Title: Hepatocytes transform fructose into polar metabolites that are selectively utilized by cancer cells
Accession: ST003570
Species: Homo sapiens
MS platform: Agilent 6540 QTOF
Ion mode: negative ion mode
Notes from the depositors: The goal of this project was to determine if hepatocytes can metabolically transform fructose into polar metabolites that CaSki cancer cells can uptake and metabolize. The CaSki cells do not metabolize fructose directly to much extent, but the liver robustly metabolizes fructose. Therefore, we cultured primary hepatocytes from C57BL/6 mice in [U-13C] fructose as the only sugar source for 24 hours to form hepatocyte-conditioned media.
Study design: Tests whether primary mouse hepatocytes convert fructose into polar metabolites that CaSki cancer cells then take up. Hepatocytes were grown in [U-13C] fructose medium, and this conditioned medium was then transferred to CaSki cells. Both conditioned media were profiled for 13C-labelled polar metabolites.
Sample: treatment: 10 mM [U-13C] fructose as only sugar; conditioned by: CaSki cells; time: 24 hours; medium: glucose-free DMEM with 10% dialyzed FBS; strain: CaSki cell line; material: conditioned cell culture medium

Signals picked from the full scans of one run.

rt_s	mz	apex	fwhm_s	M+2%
97	381.006	8.5e2	10	-
97	117.960	7.8e2	8	-
98	150.096	9.7e2	12	-
98	628.774	7.4e2	31	-
98	432.826	6.5e2	9	-
98	820.583	6.4e2	24	-
98	190.948	6.1e2	5	-
98	612.801	5.4e2	11	-
99	194.872	1.0e3	7	-
99	250.034	1.0e3	11	-
99	196.871	7.9e2	7	-
99	288.971	7.5e2	5	-
99	132.871	6.2e2	15	-
99	168.961	6.1e2	6	-
99	463.902	5.9e2	17	-
99	216.830	5.5e2	5	-
100	149.004	1.7e3	33	-
100	205.839	7.8e2	7	-
100	946.674	7.6e2	24	-
100	437.807	6.6e2	22	-
101	212.837	1.0e3	10	-
101	428.844	9.7e2	7	-
101	147.067	6.3e2	9	-
102	330.905	1.1e3	23	-
102	461.901	9.6e2	29	-
102	134.866	7.1e2	33	-
103	328.908	1.7e3	24	-
103	561.877	6.8e2	16	-
103	1084.592	6.0e2	7	-
104	338.916	1.2e3	9	-
104	417.838	8.3e2	11	-
104	198.903	8.2e2	5	-
104	651.812	7.8e2	21	-
104	107.936	7.8e2	23	-
104	98.963	7.2e2	15	-
104	59.013	5.8e2	15	-
104	644.961	5.4e2	9	-
105	167.064	1.2e3	7	-
105	146.977	8.4e2	27	-
105	340.910	7.2e2	10	-
106	89.022	6.4e2	14	-
107	214.835	1.3e3	29	-
107	158.993	7.7e2	13	-
108	238.928	9.6e2	9	-
109	856.683	7.7e2	35	-
109	219.108	6.5e2	13	-
109	339.205	6.1e2	6	-
109	385.171	5.5e2	5	-
110	169.098	8.9e2	9	-
111	202.053	1.0e3	24	-
111	121.036	7.6e2	8	-
111	962.641	6.5e2	14	-
111	840.698	6.3e2	19	-
111	978.628	5.6e2	10	-
111	122.005	5.5e2	6	-
112	130.978	1.0e3	14	-
112	419.839	5.9e2	15	-
113	246.011	8.4e2	7	-
113	417.843	7.1e2	22	-
113	58.028	6.0e2	5	-
114	281.253	7.8e2	9	-
115	106.004	1.2e3	16	-
115	132.997	6.0e2	7	-
116	456.838	1.1e3	29	-
116	280.992	6.4e2	9	-
116	176.844	6.3e2	16	-
117	58.030	5.8e2	13	-
118	108.998	1.5e3	24	-
118	71.013	1.3e3	34	-
118	212.839	9.3e2	15	-
118	522.810	8.5e2	12	-
118	196.870	7.5e2	16	-
118	644.752	7.0e2	25	-
118	873.672	5.8e2	25	-
119	121.041	1.2e3	16	-
119	246.008	7.7e2	10	-
119	212.835	7.6e2	12	-
119	994.598	7.6e2	19	-
119	340.987	7.2e2	14	-
119	763.587	6.4e2	12	-
120	230.993	1.1e3	18	-
120	699.609	1.0e3	8	-
120	167.060	9.9e2	7	-
120	578.783	8.3e2	10	-
121	130.061	1.2e3	25	-
121	95.061	7.1e2	6	-
121	660.727	6.7e2	19	-
121	104.045	6.1e2	17	-
121	888.639	5.7e2	10	-
122	59.014	5.4e2	13	-
123	157.124	1.1e3	28	-
123	281.250	1.1e3	20	-
123	178.843	1.0e3	32	-
123	339.203	9.2e2	9	-
123	978.617	7.1e2	7	-
123	171.140	6.9e2	16	-
123	119.034	5.6e2	12	-
124	180.991	8.3e2	14	-
124	253.219	6.5e2	11	-
124	694.962	6.3e2	6	-
125	227.205	1.1e3	23	-
125	381.206	8.5e2	15	-
125	340.907	8.0e2	17	-
125	88.013	8.0e2	23	-
125	215.982	6.8e2	12	-
126	280.989	1.1e3	16	-
126	143.111	9.1e2	16	-
126	762.609	7.4e2	9	-
127	91.023	1.7e3	22	-
127	179.036	1.6e3	9	-
127	230.990	1.3e3	38	-
127	593.959	5.9e2	7	-
127	440.984	5.8e2	5	-
128	208.091	1.6e3	5	-
128	106.006	1.4e3	123	-
128	538.785	1.3e3	24	-
128	117.960	1.2e3	26	-
128	238.930	1.1e3	36	-
128	699.614	9.7e2	59	-
128	172.990	8.0e2	13	-
128	156.007	7.7e2	9	-
128	762.601	7.5e2	7	-
128	107.934	5.9e2	9	-
129	304.872	1.9e3	9	-
129	472.817	1.8e3	10	-
129	448.797	1.7e3	7	-
129	324.981	1.5e3	101	-
129	382.825	1.5e3	7	-
129	150.097	1.5e3	24	-
129	994.949	1.4e3	11	-
129	311.170	1.2e3	23	-
129	944.949	1.1e3	18	-
129	102.994	9.7e2	7	-
130	400.870	1.9e3	5	-
130	417.029	1.8e3	4	-
130	594.968	1.6e3	16	-
130	98.967	1.5e3	6	-
130	488.978	1.5e3	4	-
130	342.828	1.4e3	10	-
130	339.197	1.1e3	8	-
130	238.115	1.1e3	7	-
131	490.968	1.8e3	10	-
131	214.147	1.8e3	7	-
131	544.971	1.5e3	23	-
131	158.914	1.1e3	11	-
131	123.995	8.9e2	19	-
131	424.984	6.2e2	11	-
132	329.098	1.4e3	5	-
132	185.081	8.7e2	9	-
132	98.027	6.9e2	19	-
133	123.056	1.2e3	19	-
133	982.003	8.1e2	22	-
134	229.133	1.8e3	7	-
134	238.979	1.4e3	26	-
135	389.066	1.2e3	8	-
135	374.093	1.2e3	6	-
135	227.203	9.2e2	20	-
135	127.899	5.5e2	10	-
136	342.602	8.7e2	9	-
136	395.979	6.5e2	11	-
136	844.961	5.5e2	7	-
137	127.002	1.4e3	6	-
137	216.995	1.1e3	8	-
137	277.065	1.1e3	8	-
137	477.014	9.7e2	7	-
137	157.078	8.6e2	5	-
137	411.045	7.7e2	9	-
137	205.866	6.3e2	5	-
138	395.165	9.2e2	5	-
138	269.090	8.8e2	8	-
138	255.105	8.0e2	9	-
138	455.030	7.1e2	7	-
138	340.993	6.5e2	7	-
139	231.066	1.4e3	7	-
139	398.155	1.2e3	7	-
139	214.837	8.7e2	18	-
139	177.042	6.3e2	4	-
139	130.089	5.9e2	6	-
140	387.183	1.1e3	9	-
140	238.110	6.1e2	8	-
141	204.979	1.1e3	5	-
142	479.198	1.4e3	11	-
142	348.875	1.3e3	12	-
142	140.986	1.1e3	9	-
142	438.970	7.5e2	18	-
142	143.110	7.3e2	13	-
142	183.937	6.3e2	11	-
142	241.090	5.8e2	5	-
142	694.970	5.4e2	8	-
143	310.879	1.4e3	10	-
143	230.996	1.2e3	6	-
143	338.909	1.1e3	12	-
143	120.995	8.6e2	7	-
143	240.999	6.9e2	5	-
143	340.045	6.5e2	8	-
143	700.607	5.5e2	11	-
144	437.218	1.5e3	8	-
144	408.114	1.2e3	16	-
144	196.940	8.9e2	46	-
144	216.832	6.6e2	18	-
144	382.825	5.9e2	5	-
145	350.875	1.2e3	11	-
145	157.123	7.8e2	10	-
145	203.867	7.3e2	13	-
145	253.219	6.3e2	14	-
146	184.932	1.2e3	18	-
146	167.058	9.6e2	11	-
146	416.847	8.2e2	14	-
146	334.897	6.2e2	11	-
146	104.001	6.1e2	10	-
147	432.821	1.0e3	38	-
148	161.955	1.0e3	24	-
148	416.840	8.2e2	8	-
148	490.966	6.2e2	7	-
149	260.891	1.1e3	17	-
149	328.908	9.3e2	25	-
150	263.120	1.2e3	7	-
150	149.007	9.9e2	21	-
150	169.094	8.7e2	11	-
150	206.049	7.1e2	14	-
151	261.115	1.3e3	12	-
151	148.010	1.2e3	11	-
151	125.039	9.4e2	9	-
151	262.113	7.0e2	9	-
151	400.116	5.5e2	6	-
152	166.019	1.7e3	9	-
152	472.812	7.5e2	19	-
152	196.870	6.4e2	19	-
152	170.998	5.9e2	5	-
153	102.996	9.1e2	12	-
153	311.175	7.5e2	16	-
153	488.784	6.8e2	12	-
153	210.989	5.5e2	5	-
154	338.911	1.2e3	68	-
154	143.113	6.5e2	11	-
154	107.935	6.2e2	18	-
154	381.206	5.6e2	21	-
154	554.758	5.6e2	16	-
155	228.937	1.3e3	21	-
155	280.988	9.2e2	21	-
156	982.005	8.4e2	60	-
156	237.127	8.4e2	8	-
156	479.052	8.3e2	16	-
156	202.064	7.0e2	13	-
157	411.044	1.9e3	19	-
157	294.186	8.9e2	11	-
157	340.910	8.0e2	13	-
157	644.966	7.4e2	37	-
157	335.097	7.2e2	8	-
157	330.904	6.7e2	27	-
157	304.868	6.4e2	7	-
158	495.014	1.8e3	12	-
158	201.064	1.7e3	11	-
158	517.006	9.6e2	22	-
158	354.100	8.5e2	11	-
158	511.003	8.3e2	10	-
158	694.959	7.9e2	46	-
158	194.871	7.4e2	28	-
158	638.955	6.8e2	8	-
158	388.974	6.5e2	19	-
158	253.222	6.4e2	12	-
158	705.210	6.3e2	5	-
158	87.012	6.1e2	7	-
158	413.069	5.9e2	14	-
158	747.182	5.9e2	9	-
158	167.959	5.7e2	8	-
158	199.174	5.6e2	8	-
159	510.998	8.4e2	16	-
159	741.177	7.3e2	5	-
159	278.074	6.8e2	5	-
159	763.603	6.7e2	5	-
159	554.966	6.5e2	9	-
159	457.068	6.5e2	13	-
159	794.953	5.5e2	19	-
160	149.003	9.0e2	6	-
160	227.203	8.5e2	5	-
160	616.966	6.3e2	16	-
160	944.962	6.1e2	11	-
161	473.044	1.7e3	18	-
161	137.941	7.6e2	12	-
161	532.982	7.1e2	21	-
161	281.255	6.5e2	11	-
162	140.981	1.2e3	5	-
162	594.973	1.1e3	33	-
162	310.882	1.1e3	7	-
162	294.182	9.3e2	12	-
162	328.911	8.1e2	4	-
162	158.994	6.0e2	10	-
162	257.948	5.7e2	18	-
162	654.917	5.5e2	11	-
163	517.011	1.0e3	8	-
163	725.200	8.2e2	16	-
163	638.947	7.5e2	11	-
163	707.202	5.7e2	11	-
164	148.007	8.7e2	4	-
164	288.985	7.3e2	9	-
164	489.004	6.8e2	10	-
165	115.013	9.0e2	13	-
165	102.996	8.6e2	18	-
165	57.058	6.7e2	20	-
165	668.200	5.7e2	18	-
166	130.050	1.3e3	17	-
166	273.130	8.9e2	5	-
166	143.108	7.6e2	8	-
166	214.018	6.7e2	17	-
166	136.044	6.7e2	14	-
167	160.064	1.3e3	16	-
167	495.004	1.2e3	6	-
167	111.015	1.0e3	20	-
167	273.021	1.0e3	11	-
167	221.015	1.0e3	21	-
167	464.773	6.3e2	12	-
168	276.035	1.3e3	13	-
168	145.986	9.2e2	12	-
168	342.600	8.8e2	27	-
168	133.031	7.7e2	9	-
168	206.915	6.8e2	17	-
168	223.024	5.8e2	9	-
169	227.034	1.3e3	16	-
169	176.024	1.3e3	15	-
169	391.058	9.3e2	5	-
169	238.978	9.2e2	16	-
169	342.833	7.5e2	31	-
169	448.798	6.7e2	31	-
169	204.059	6.4e2	10	-
170	260.894	1.3e3	18	-
170	184.075	1.2e3	11	-
171	74.024	1.3e3	12	-
171	148.006	1.2e3	5	-
171	195.065	9.4e2	12	-
171	180.057	9.4e2	9	-
171	212.018	7.5e2	12	-
171	280.986	6.8e2	6	-
171	95.063	6.5e2	11	-
171	226.026	6.3e2	7	-
172	442.119	1.5e3	8	-
172	304.874	8.7e2	38	-
172	288.112	8.4e2	11	-
172	649.812	6.4e2	19	-
172	281.252	5.9e2	5	-
173	667.198	1.2e3	17	-
173	383.106	1.1e3	9	-
173	196.870	7.4e2	17	-
174	161.953	1.1e3	32	-
174	338.969	6.0e2	16	-
175	379.102	1.3e3	11	-
175	328.906	9.3e2	12	-
175	746.622	6.0e2	16	-
176	117.960	1.4e3	38	-
176	326.858	1.4e3	7	-
176	213.019	1.3e3	18	-
176	304.070	1.3e3	10	-
176	214.837	1.1e3	21	-
176	762.611	1.0e3	22	-
176	134.048	9.2e2	11	-
177	200.943	1.8e3	21	-
177	350.122	1.1e3	15	-
177	347.113	9.1e2	7	-
177	171.119	7.1e2	10	-
177	444.200	6.9e2	12	-
177	280.990	6.7e2	18	-
177	107.935	6.1e2	28	-
177	339.202	5.9e2	9	-
178	426.843	1.2e3	46	-
178	294.182	1.0e3	29	-
178	282.890	8.4e2	8	-
178	302.060	7.9e2	13	-
178	167.056	7.0e2	17	-
178	143.035	5.9e2	13	-
179	348.873	1.4e3	59	-
179	179.041	1.2e3	10	-
180	184.933	1.5e3	17	-
180	320.847	7.8e2	18	-
180	180.988	7.7e2	13	-
180	304.877	7.2e2	8	-
180	366.846	7.0e2	14	-
180	464.767	5.8e2	18	-
180	340.910	5.7e2	9	-
181	105.940	1.3e3	8	-
181	326.854	1.2e3	27	-
181	350.872	6.4e2	27	-
181	143.112	5.6e2	12	-
182	311.173	9.1e2	12	-
182	115.077	7.2e2	12	-
182	71.014	6.8e2	31	-
182	381.207	6.1e2	11	-
182	98.026	5.5e2	16	-
183	142.019	1.4e3	8	-
183	494.972	1.1e3	12	-
183	281.113	8.2e2	9	-
183	699.618	7.4e2	14	-
184	119.037	1.9e3	12	-
184	260.893	1.2e3	4	-
184	157.010	7.9e2	6	-
184	461.901	7.6e2	16	-
184	398.799	7.0e2	4	-
185	60.017	1.0e3	12	-
185	504.762	6.7e2	21	-
185	122.000	5.8e2	39	-
186	121.037	1.0e3	12	-
